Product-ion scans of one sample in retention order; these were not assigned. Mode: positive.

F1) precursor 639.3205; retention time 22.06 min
mz = 611.3793, 583.3002, 369.2038, 621.4548, 433.2507, 527.2700, 581.6232, 387.3364, 555.3439, 501.5048, 235.1295, 494.4488
intensity = 100, 25, 13, 8, 5, 4, 2, 2, 2, 1, 1, 1

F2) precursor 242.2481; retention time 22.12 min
mz = 200.1837, 224.1833, 182.1426, 130.1075, 71.0832, 128.1322, 225.2126, 198.2272, 138.0810, 83.0600, 114.0048, 178.9661, 57.0397, 100.0218, 164.2006, 206.7715
intensity = 100, 45, 10, 6, 4, 4, 3, 3, 3, 3, 2, 2, 2, 2, 2, 1

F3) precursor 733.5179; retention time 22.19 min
mz = 725.1909, 612.8639, 703.3728, 184.0465, 613.5453, 221.0791, 313.3849, 177.1079, 681.1949, 265.1888, 243.1595, 341.6969, 357.4170, 715.9498, 251.7155, 385.7957, 353.2896, 568.5604, 363.7990, 658.9598, 228.9884, 282.1852, 507.2160, 717.0242, 383.7762, 606.4901, 577.5618, 671.9347
intensity = 100, 35, 21, 20, 19, 17, 16, 14, 12, 11, 11, 11, 10, 10, 10, 10, 9, 9, 8, 7, 7, 6, 6, 6, 6, 6, 5, 5

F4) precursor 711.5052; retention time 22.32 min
mz = 703.2090, 590.9478, 363.9639, 591.6572, 265.1613, 221.1362, 357.3916, 341.8177, 251.8010, 313.3426, 659.0949, 694.6402, 319.9202, 680.8680, 693.6664, 582.4498, 516.0419, 568.8196, 177.0787, 653.5283, 652.5625, 650.1410, 702.0264, 518.2816, 480.5350, 385.7998, 309.2730, 577.6748
intensity = 100, 23, 13, 13, 10, 10, 9, 9, 9, 8, 8, 8, 8, 8, 8, 7, 6, 6, 5, 5, 5, 5, 4, 4, 4, 4, 4, 3

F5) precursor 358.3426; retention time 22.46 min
mz = 340.3145, 341.3321, 302.2519, 297.3538, 313.2428, 186.1488, 300.2325, 287.1501, 282.3275, 133.0623, 221.1882, 156.1442, 159.1049, 283.2904, 144.0425, 251.1649, 235.2483, 292.3333, 317.2718, 139.0359, 233.0827, 230.2350, 270.2487, 138.0398, 259.3204, 218.1622, 178.9400, 160.0837
intensity = 100, 92, 75, 51, 29, 29, 27, 26, 26, 24, 20, 20, 19, 18, 18, 13, 11, 11, 11, 11, 10, 10, 9, 9, 8, 7, 7, 6

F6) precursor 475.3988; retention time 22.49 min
mz = 475.3993, 363.2740, 321.2762, 209.1511, 460.3757, 403.3543, 291.2296, 140.1071, 347.2922, 348.2510, 404.3134
intensity = 100, 38, 18, 10, 6, 4, 2, 2, 1, 1, 1

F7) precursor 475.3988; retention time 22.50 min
mz = 363.2869, 321.2676, 460.4082, 403.4645, 364.3661, 419.3042, 209.1333, 457.4080, 461.4788, 458.3206, 322.3473, 291.1979, 418.3872, 289.1085, 376.3393, 432.3284, 415.3188
intensity = 100, 22, 16, 8, 8, 7, 5, 5, 4, 3, 3, 3, 1, 1, 1, 1, 1

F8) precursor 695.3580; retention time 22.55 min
mz = 545.0311, 665.1205, 514.4581, 570.6707, 453.3644, 686.8973, 673.1132, 604.1350, 193.1513, 594.5423, 583.5562, 429.1257, 535.4706, 597.2907, 658.4716, 439.1689, 659.7557, 327.3477, 632.2074, 225.1845, 563.6201, 344.2648, 566.3613, 501.9206, 677.5579, 676.6038, 613.3093, 525.4493
intensity = 100, 96, 84, 79, 73, 59, 55, 51, 47, 36, 35, 35, 33, 31, 30, 30, 24, 22, 21, 20, 20, 18, 17, 16, 15, 13, 12, 11

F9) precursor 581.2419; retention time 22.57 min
mz = 581.2440, 525.1815, 393.0872, 337.0244, 469.1190, 526.1850, 239.0474, 147.1173, 394.0906, 295.1100, 470.1224, 338.0276, 189.1643, 413.0555
intensity = 100, 97, 48, 32, 23, 14, 7, 5, 4, 3, 3, 2, 2, 1

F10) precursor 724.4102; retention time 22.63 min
mz = 690.6395, 706.6445, 675.5391, 637.3490, 666.5336, 705.7726, 638.7120, 299.7753, 707.6398, 599.5601, 626.6000, 364.3363, 674.6526, 715.9517, 620.1041, 195.1170, 445.7870, 665.6108, 538.4099, 174.1765, 249.1830, 357.7567, 425.2913, 321.2651, 715.3156, 664.6484, 524.5433, 647.7644
intensity = 100, 92, 79, 71, 44, 44, 43, 41, 35, 32, 31, 28, 27, 26, 23, 21, 21, 20, 19, 18, 18, 18, 17, 17, 16, 16, 15, 15

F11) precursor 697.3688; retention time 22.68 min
mz = 581.2427, 525.1770, 637.3050, 659.2880, 257.1997, 120.9893, 205.9089, 158.1072, 207.9886
intensity = 100, 29, 27, 7, 4, 4, 4, 4, 3

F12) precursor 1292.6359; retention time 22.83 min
mz = 975.0289, 1152.4121, 1275.1471, 1290.8225, 744.1992, 1124.3857, 962.7114, 1267.3093, 1249.4558, 654.5189, 1035.8754, 915.0911, 975.9476, 1191.6490, 1087.7981, 1034.9015, 844.2314, 894.7827
intensity = 100, 14, 13, 12, 10, 10, 10, 8, 8, 7, 7, 7, 5, 4, 3, 3, 3, 2

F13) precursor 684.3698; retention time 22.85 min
mz = 583.2488, 639.3113, 582.2462, 527.1865, 638.3085, 569.4000, 526.1861, 359.0271, 341.0172, 355.0707, 429.0876, 149.0437, 128.9541, 369.4483, 653.1338, 181.2293, 186.0608, 367.8243, 581.2394, 185.0466, 519.1991, 583.8695, 154.0763, 177.9160, 455.9096, 138.1304, 122.1631
intensity = 100, 58, 32, 11, 7, 6, 6, 6, 5, 4, 3, 3, 2, 2, 2, 2, 2, 2, 2, 2, 2, 2, 2, 2, 2, 2, 2

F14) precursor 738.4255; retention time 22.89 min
mz = 720.5356, 729.3188, 680.7290, 693.5941, 639.2932, 530.3662, 682.3972, 201.1117, 283.2581, 664.4728, 653.4811, 708.6929, 406.7021, 333.2956, 665.5828, 437.0135, 678.5411, 298.2159, 554.6000, 568.1181, 616.5519, 623.5950, 427.1854, 637.6940, 444.3470, 581.0182, 651.5275, 684.8984
intensity = 100, 74, 51, 49, 47, 40, 38, 33, 26, 25, 25, 24, 22, 22, 22, 21, 20, 19, 19, 18, 18, 17, 17, 17, 16, 16, 15, 15

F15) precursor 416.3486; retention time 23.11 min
mz = 283.2634, 345.9764, 297.2785, 346.9743, 327.9655, 344.9759, 328.9643, 326.9653, 128.9538, 268.1743, 248.9327, 117.1090, 238.8440, 314.8102, 109.9106
intensity = 100, 36, 22, 17, 12, 11, 6, 4, 3, 3, 3, 3, 3, 2, 2

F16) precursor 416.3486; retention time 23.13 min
mz = 283.3257, 398.3514, 399.4186, 357.1632, 371.4238, 327.2234, 339.3090, 361.2597, 284.2108, 356.2557, 374.4155, 332.3232, 311.3024, 346.0460, 229.2324, 331.2375, 380.3528, 360.3154, 370.4475, 378.3168, 161.9692, 328.0352, 407.4305, 358.2889, 225.2308, 329.0251, 252.2801, 323.3105
intensity = 100, 48, 32, 10, 10, 9, 7, 6, 6, 5, 5, 5, 5, 4, 4, 3, 3, 3, 3, 3, 3, 3, 3, 2, 2, 2, 2, 2

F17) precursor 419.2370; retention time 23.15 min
mz = 297.1454, 221.0637, 116.9804, 193.0481, 401.2772, 219.0858, 363.2404, 181.0708, 323.1826, 296.3689, 167.0988, 345.0719, 121.0389, 341.2899
intensity = 100, 45, 34, 19, 11, 8, 5, 3, 3, 2, 2, 1, 1, 1

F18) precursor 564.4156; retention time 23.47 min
mz = 480.3864, 508.3419, 481.4164, 547.3885, 546.2809, 509.4471, 424.4590, 462.4770, 504.2853, 556.1716, 528.4393
intensity = 100, 42, 15, 6, 5, 4, 2, 2, 1, 1, 1

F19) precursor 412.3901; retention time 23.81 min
mz = 353.3771, 395.3802, 335.3371, 357.3522, 301.3360, 367.2423, 253.2331, 273.2636, 396.4646, 377.3977, 354.2661, 193.2148, 339.3809, 295.2510, 255.3092, 355.3481, 287.2664, 269.3315, 257.2451, 213.1429, 219.1312, 325.3206, 136.9883, 223.2359, 245.2638, 381.7795, 149.0116, 378.3943
intensity = 100, 61, 24, 16, 14, 12, 10, 9, 8, 7, 7, 7, 6, 6, 5, 5, 5, 5, 4, 4, 4, 4, 4, 4, 4, 3, 3, 3

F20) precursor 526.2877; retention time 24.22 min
mz = 465.2347, 526.2875, 184.0734, 167.9797, 104.1068, 185.0770, 186.0776, 483.2456, 185.9904, 105.1100, 508.3649, 507.3620, 124.9375
intensity = 100, 46, 32, 25, 11, 9, 6, 5, 4, 3, 2, 2, 1

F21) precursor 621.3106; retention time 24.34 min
mz = 565.3537, 566.3604, 603.5387, 433.2704, 415.2387, 586.5298, 604.5749, 561.5308, 509.3863, 560.3914, 547.5526, 556.5104, 563.5239, 602.6121, 526.2450
intensity = 100, 18, 3, 2, 2, 2, 2, 2, 2, 2, 1, 1, 1, 1, 1

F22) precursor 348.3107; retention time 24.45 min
mz = 151.0961, 133.0853, 140.8491, 176.0361, 276.7298, 148.0175
intensity = 100, 70, 66, 53, 48, 46

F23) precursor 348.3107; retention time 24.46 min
mz = 330.2388, 151.0828, 152.0968, 331.3428, 89.1238, 231.1966, 306.3200, 340.2599, 198.2077, 267.2826, 243.1954, 215.1161, 134.0122, 90.0670, 303.1904, 204.1781, 230.2069, 288.2059, 290.2472, 261.2697, 96.0003, 313.2091, 221.1477, 166.1571, 177.1793, 197.1712, 109.0566, 260.3141
intensity = 100, 88, 83, 30, 23, 20, 20, 14, 13, 11, 10, 9, 9, 7, 6, 6, 6, 6, 6, 6, 5, 5, 5, 5, 4, 4, 4, 4

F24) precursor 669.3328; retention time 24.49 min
mz = 369.1826, 181.0262, 613.2686, 557.2066, 313.1199, 301.1563, 245.0939, 501.1439, 283.1094, 227.0471, 669.3317, 147.1170, 297.1255, 327.1358, 383.1980, 257.0575, 283.1450, 175.0160, 241.0621, 637.3040, 189.1641, 353.1887, 339.1726
intensity = 100, 56, 38, 36, 24, 21, 13, 10, 8, 5, 4, 3, 2, 2, 2, 2, 2, 1, 1, 1, 1, 1, 1

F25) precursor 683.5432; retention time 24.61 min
mz = 429.2091, 666.2006, 647.5564, 625.5907, 609.5582, 607.5422, 610.3183, 585.4534, 295.1514, 639.3012, 485.0286, 638.4768, 371.3025, 627.4056, 564.6364, 341.1958, 623.5646, 306.1479, 393.2968, 269.1695, 545.9432, 562.1179, 471.3446, 574.3669, 569.8085, 353.0975, 567.9603, 536.4673
intensity = 100, 96, 58, 51, 43, 37, 37, 35, 32, 32, 25, 25, 25, 24, 24, 23, 20, 18, 18, 17, 16, 14, 13, 13, 13, 13, 12, 12

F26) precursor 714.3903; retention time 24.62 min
mz = 613.2682, 669.3309, 369.1824, 557.2062, 184.0729, 301.1540, 313.1204, 181.0261, 637.3057, 283.2584, 102.0074, 135.9292, 405.6809, 614.6215, 522.1074, 319.0628, 373.4200
intensity = 100, 88, 41, 20, 3, 3, 2, 2, 1, 1, 1, 1, 1, 1, 1, 1, 1

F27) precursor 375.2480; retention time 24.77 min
mz = 301.2110, 137.0185, 375.2495, 258.2789, 118.1226, 245.1707, 244.1666, 270.2421, 109.1013
intensity = 100, 25, 22, 8, 7, 2, 2, 1, 1

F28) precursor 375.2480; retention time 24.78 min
mz = 301.2339, 258.2804, 357.3671, 137.0269, 118.0658, 358.3880, 359.1595, 302.2779, 329.2961, 339.2878, 275.1725, 163.1436, 293.2841, 305.2905, 100.9772, 109.0837, 333.2296, 193.2073, 230.1653, 217.1959, 356.3677, 245.2137, 150.9545, 191.2133, 105.0219, 261.2389, 189.0430, 249.1736
intensity = 100, 26, 24, 23, 9, 6, 6, 5, 4, 3, 3, 3, 3, 2, 2, 2, 2, 2, 2, 2, 2, 2, 2, 2, 2, 2, 2, 2

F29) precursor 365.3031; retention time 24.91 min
mz = 347.2848, 348.4170, 307.2705, 305.2103, 96.9762, 319.3642, 151.0675, 197.0831, 329.4039, 165.0168, 365.3030, 335.1179, 237.2146, 309.2490, 233.2776, 217.1794, 148.9944, 177.1773, 337.3078, 289.2921, 243.1968, 223.2606, 323.3999, 181.1091, 109.1073, 306.1855, 123.1210, 349.2310
intensity = 100, 34, 24, 20, 19, 15, 15, 14, 13, 13, 12, 10, 10, 9, 9, 9, 7, 7, 6, 6, 6, 6, 5, 5, 5, 5, 5, 5

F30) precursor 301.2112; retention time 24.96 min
mz = 283.2898, 245.2515, 203.1624, 284.3401, 135.1452, 257.3250, 217.2384, 175.1080, 139.1699, 109.1301, 161.1235, 213.1913, 163.0493, 269.2389, 189.2099, 240.2219, 183.2121, 265.2033, 205.2474, 256.2429, 222.2297, 179.1828, 237.2754, 123.0714, 209.1484, 95.1321, 190.0378, 227.1998
intensity = 100, 23, 21, 14, 11, 11, 10, 8, 8, 8, 8, 6, 6, 6, 5, 4, 4, 4, 4, 3, 3, 3, 3, 3, 3, 3, 3, 3

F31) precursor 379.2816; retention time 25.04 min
mz = 361.3867, 334.4116, 319.2299, 362.1353, 343.3845, 323.2582, 233.2813, 338.3837, 250.1689, 321.3910, 267.3176, 320.2989, 333.3127, 151.1784, 221.1735, 370.8588, 349.3603, 235.1867, 239.1659, 165.0796, 307.2737, 251.2992, 295.2439, 219.2322, 153.1961, 309.2927, 229.1754, 123.0825
intensity = 100, 82, 62, 25, 17, 15, 11, 10, 8, 8, 8, 8, 7, 7, 7, 7, 6, 6, 6, 6, 6, 5, 5, 5, 5, 5, 4, 4

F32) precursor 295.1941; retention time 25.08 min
mz = 277.2608, 137.0829, 151.0226, 97.1294, 109.0658, 123.0906, 259.2107, 193.2267, 83.1046, 111.1399, 221.2467, 207.2042, 153.1416, 253.1823, 95.1284, 203.2207, 235.2152, 155.0993, 141.1734, 219.2695, 139.1375, 217.0732, 177.2017, 209.1238, 195.1372, 99.1116, 69.0574, 225.2614
intensity = 100, 21, 19, 18, 18, 14, 12, 12, 11, 10, 10, 9, 7, 6, 6, 6, 5, 5, 5, 5, 5, 5, 4, 4, 4, 4, 4, 4

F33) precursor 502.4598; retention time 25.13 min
mz = 390.4111, 377.2164, 363.3867, 485.4834, 484.5528, 251.2080, 417.3585, 439.4966, 467.4612, 359.3574, 383.3740, 457.5031, 483.7997, 443.3957, 459.4536, 391.1744, 432.1082, 361.4341, 399.4711, 401.3553, 470.4169, 400.4162, 456.4373, 441.4087, 466.8408, 339.3369, 455.4556, 140.0524
intensity = 100, 92, 67, 43, 35, 29, 12, 12, 10, 8, 7, 7, 7, 7, 6, 5, 5, 4, 4, 4, 4, 4, 4, 4, 4, 4, 3, 3

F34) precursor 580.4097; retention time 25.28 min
mz = 496.3609, 301.1759, 524.4097, 302.2394, 497.3370, 562.4922, 525.3468, 571.6071, 440.4311, 376.3007, 563.4377, 517.3587, 478.4130, 519.4701, 522.4707, 439.4741, 416.2066, 535.4584, 520.3401
intensity = 100, 38, 19, 13, 7, 7, 7, 4, 3, 3, 2, 2, 2, 2, 2, 2, 1, 1, 1

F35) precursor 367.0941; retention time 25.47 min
mz = 309.0479, 349.2808, 311.1612, 340.0715, 123.1280, 293.3072, 331.2893, 307.2391, 137.0289, 151.1469, 205.1241, 350.3492, 165.0756, 193.1547, 109.0648, 111.1309, 235.2256, 223.2260, 95.1233, 265.3281, 321.3503, 264.1520, 141.0518, 177.1258, 305.3466, 251.2252, 275.3234, 319.2897
intensity = 100, 72, 48, 36, 26, 21, 15, 14, 14, 12, 10, 10, 9, 8, 7, 7, 6, 6, 6, 6, 6, 5, 4, 4, 4, 4, 4, 4

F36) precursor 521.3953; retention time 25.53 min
mz = 503.4589, 504.4719, 461.3952, 463.4172, 512.6667, 264.9975, 462.3808, 485.5486, 476.3871, 458.1988, 433.7024, 447.4255, 278.2065, 409.3519, 405.3938, 477.2875, 445.4830, 505.1618, 164.9138, 401.3531, 491.6870, 459.9006, 391.2719, 321.3040, 417.3916, 327.2606, 433.0493, 507.9049
intensity = 100, 45, 41, 29, 19, 17, 15, 12, 11, 9, 9, 8, 8, 7, 7, 7, 6, 6, 6, 6, 6, 6, 5, 5, 5, 5, 5, 4

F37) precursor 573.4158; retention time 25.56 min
mz = 555.3857, 556.4634, 317.0406, 514.5330, 426.4190, 537.1765, 515.4688, 528.0088, 538.3272, 367.4197, 487.4818, 488.4257, 510.4782, 529.4406, 318.1674, 513.6199, 474.5516, 284.3559, 564.6205, 486.5576, 313.3631, 281.2468, 233.2170, 441.4519, 541.6929, 501.5193, 469.5275, 434.3963
intensity = 100, 72, 46, 38, 34, 23, 21, 20, 19, 17, 17, 16, 14, 13, 13, 13, 12, 12, 12, 12, 11, 11, 10, 10, 9, 9, 9, 8

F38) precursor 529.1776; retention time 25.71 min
mz = 512.1981, 511.5699, 471.3803, 473.3599, 444.3328, 520.8423, 497.0171, 401.4691, 260.3288, 510.6888, 311.3561, 234.8649, 329.2267, 409.4666, 514.2676, 381.3284, 324.2055, 457.2693, 367.4074, 447.5370, 513.0772, 435.3468, 129.0361, 391.3900, 131.0227, 321.3445, 376.2365, 340.0765
intensity = 100, 99, 40, 38, 27, 25, 22, 21, 21, 21, 20, 15, 14, 13, 13, 11, 11, 11, 11, 11, 10, 10, 9, 9, 8, 8, 7, 7

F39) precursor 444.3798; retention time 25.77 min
mz = 426.3600, 325.3874, 427.3331, 399.3088, 324.3756, 428.1447, 381.3292, 384.4735, 409.4010, 429.0728, 311.3887, 363.2527, 137.0369, 367.3543, 333.2680, 380.6516, 318.2079, 405.3815, 251.1732, 400.2838, 241.2474, 389.4595, 270.0717, 301.2960, 165.0355, 360.0372, 323.1884, 123.0305
intensity = 100, 68, 63, 46, 39, 34, 34, 29, 28, 22, 16, 14, 14, 13, 13, 13, 12, 11, 9, 9, 9, 9, 8, 8, 8, 8, 8, 8

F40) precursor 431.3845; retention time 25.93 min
mz = 244.0528, 173.0738, 228.1583, 209.1063, 163.0455, 226.1145, 191.0826, 131.0011, 149.0411, 95.0317, 386.1009, 198.1263, 181.0946, 272.2039, 208.1078, 107.0373, 227.1165, 147.0375, 193.1060, 109.0582, 175.0423, 245.0047, 413.2374, 311.2866, 132.9910, 81.0242, 135.0216, 121.0421
intensity = 100, 33, 20, 15, 12, 9, 8, 5, 5, 5, 5, 4, 4, 4, 4, 4, 3, 3, 2, 2, 2, 2, 2, 2, 2, 2, 2, 2

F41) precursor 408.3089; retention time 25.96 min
mz = 267.1760, 266.1727, 249.1655, 248.1622, 250.1782, 408.3078, 268.1779, 390.2986, 164.1045, 221.1750, 109.1014, 206.1503, 192.1349, 178.1198, 150.0889, 94.0260, 377.7637, 129.9048, 348.1754, 90.9409, 379.0649, 116.0967, 145.9481, 229.1657
intensity = 100, 84, 48, 45, 41, 26, 17, 16, 5, 5, 3, 3, 3, 3, 3, 3, 2, 2, 2, 2, 2, 2, 2, 1

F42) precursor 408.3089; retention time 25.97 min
mz = 250.1779, 221.1520, 266.1489, 362.3459, 249.1605, 222.1735, 220.1872, 363.2944, 248.1292, 334.3580, 294.1562, 390.4614, 267.2235, 391.4495, 406.4148, 206.1351, 389.3111, 295.1413, 251.0554, 278.3011, 348.3221
intensity = 100, 94, 76, 68, 31, 20, 19, 11, 8, 7, 5, 5, 4, 3, 3, 2, 2, 2, 2, 1, 1

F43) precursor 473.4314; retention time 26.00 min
mz = 417.2292, 455.3815, 456.3084, 415.3568, 354.0732, 413.0952, 149.0813, 437.4641, 357.3999, 300.2857, 244.0648, 203.0775, 347.3983, 131.0809, 427.3975, 464.4255, 257.9493, 366.3145, 305.3333, 409.4929, 324.8274, 451.3894, 367.3651, 295.2839, 389.2454, 107.0557, 371.1958, 241.2972
intensity = 100, 100, 68, 66, 33, 31, 26, 26, 24, 22, 22, 22, 22, 21, 21, 21, 19, 18, 17, 17, 16, 16, 15, 14, 14, 14, 14, 14

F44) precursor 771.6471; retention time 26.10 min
mz = 754.7570, 753.7108, 686.2708, 762.8449, 184.0672, 673.6333, 630.6625, 469.5123, 717.6182, 682.6704, 247.0883, 560.4360, 591.8506, 711.9783, 648.5170, 385.4180, 383.7642, 731.4789, 543.7672, 466.7661, 729.4199, 431.0453, 431.7057, 642.5551, 349.2112, 305.3798, 639.3505, 444.3935
intensity = 100, 64, 62, 44, 43, 31, 29, 22, 21, 20, 20, 20, 20, 19, 18, 18, 18, 17, 17, 16, 16, 14, 14, 14, 14, 13, 13, 13

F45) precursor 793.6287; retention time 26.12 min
mz = 408.1743, 734.7978, 608.5812, 735.6028, 775.5291, 381.3911, 611.6533, 546.5396, 582.2730, 398.2471, 605.9120, 757.6694, 589.5092, 553.4586, 728.6962, 634.7543, 430.3321, 397.2123, 542.4484, 295.2098, 669.5897, 708.6710, 635.4143, 361.9225, 396.2248, 250.2218, 505.5447, 367.2031
intensity = 100, 94, 55, 53, 49, 40, 38, 36, 34, 27, 25, 24, 24, 22, 22, 22, 21, 21, 19, 19, 18, 18, 18, 18, 17, 17, 16, 15

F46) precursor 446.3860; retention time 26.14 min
mz = 430.1848, 429.3868, 428.4961, 373.3866, 410.5019, 431.3030, 386.3516, 361.3025, 304.2035, 346.0249, 411.4895, 415.7509, 285.3146, 308.3173, 401.4768, 326.3677, 387.3474, 137.1314, 329.8386, 227.2444, 417.4387, 199.0201, 219.2054, 113.0881, 332.2327, 323.1960, 245.3003, 299.3699
intensity = 100, 58, 40, 20, 15, 12, 12, 12, 10, 9, 8, 7, 7, 7, 7, 7, 6, 6, 5, 5, 5, 5, 5, 5, 5, 5, 5, 4

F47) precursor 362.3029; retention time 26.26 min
mz = 344.4107, 220.1255, 317.2395, 277.2802, 244.1766, 250.1341, 264.1740, 132.0545, 236.2089, 232.1078, 217.1510, 265.1531, 318.2232, 298.2769, 332.3336, 218.1631, 164.1037, 302.2716, 205.0840, 207.0834, 231.2890, 280.1798, 204.2340, 270.2183, 114.1470, 262.9958, 97.0721
intensity = 100, 43, 41, 31, 27, 26, 26, 25, 23, 17, 17, 17, 16, 15, 14, 13, 11, 11, 10, 10, 8, 8, 8, 6, 6, 6, 5

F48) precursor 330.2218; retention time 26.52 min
mz = 270.2053, 295.3697, 252.9430, 313.3113, 148.9937, 274.3036, 254.9591, 269.2620, 148.1946, 256.2361, 288.2688, 130.0955, 136.1624, 210.1523, 272.2341, 322.3363, 235.1723, 208.1797, 308.3629, 277.3431, 246.1364, 260.3243, 229.2230, 244.8777, 254.0408, 205.1872, 202.1537, 286.2278
intensity = 100, 18, 17, 15, 14, 13, 11, 11, 9, 8, 8, 8, 7, 7, 7, 6, 6, 6, 6, 6, 5, 4, 4, 4, 4, 4, 4, 4

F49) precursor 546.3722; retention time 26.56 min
mz = 487.2794, 104.1067, 341.3046, 146.9816, 352.3214, 128.9541, 309.0462, 401.9072, 94.0940, 303.7374
intensity = 100, 39, 26, 22, 8, 8, 6, 5, 5, 5

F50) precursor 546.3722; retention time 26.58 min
mz = 487.4550, 529.4766, 528.8300, 488.3342, 510.4910, 282.8926, 527.9709, 489.3763, 537.1230, 383.3425, 483.3220, 486.5381, 499.3486, 347.0450, 401.2879, 317.2052, 470.4358, 335.4016, 459.3661, 502.9814, 511.5002, 278.0938, 518.3832, 397.4220, 268.1805, 400.2231, 504.5964, 301.2605
intensity = 100, 67, 21, 10, 9, 8, 8, 8, 7, 6, 6, 6, 5, 5, 5, 4, 4, 4, 4, 3, 3, 3, 3, 3, 3, 3, 3, 3

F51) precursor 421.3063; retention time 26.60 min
mz = 376.3000, 403.3993, 361.3663, 404.4092, 358.3631, 375.6798, 193.1342, 385.4460, 333.3665, 365.3777, 239.1445, 305.0842, 123.1127, 347.3812, 179.1816, 341.3686, 125.1235, 335.2782, 281.2554, 223.2520, 249.1517, 167.0964, 277.0654, 286.3027, 293.2076, 295.3441, 379.3918, 163.1924
intensity = 100, 54, 12, 8, 7, 7, 7, 5, 4, 4, 3, 3, 3, 3, 3, 2, 2, 2, 2, 2, 2, 2, 2, 2, 2, 2, 2, 2

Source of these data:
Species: Homo sapiens
Instrument: LTQ Orbitrap Velos
Sample: material: primary lung fibroblasts; time: 36 h; method: lipidomics LC-MS/MS, positive mode, HSS T3, LTQ Orbitrap Velos; treatment: icMERS-CoV infection
Title: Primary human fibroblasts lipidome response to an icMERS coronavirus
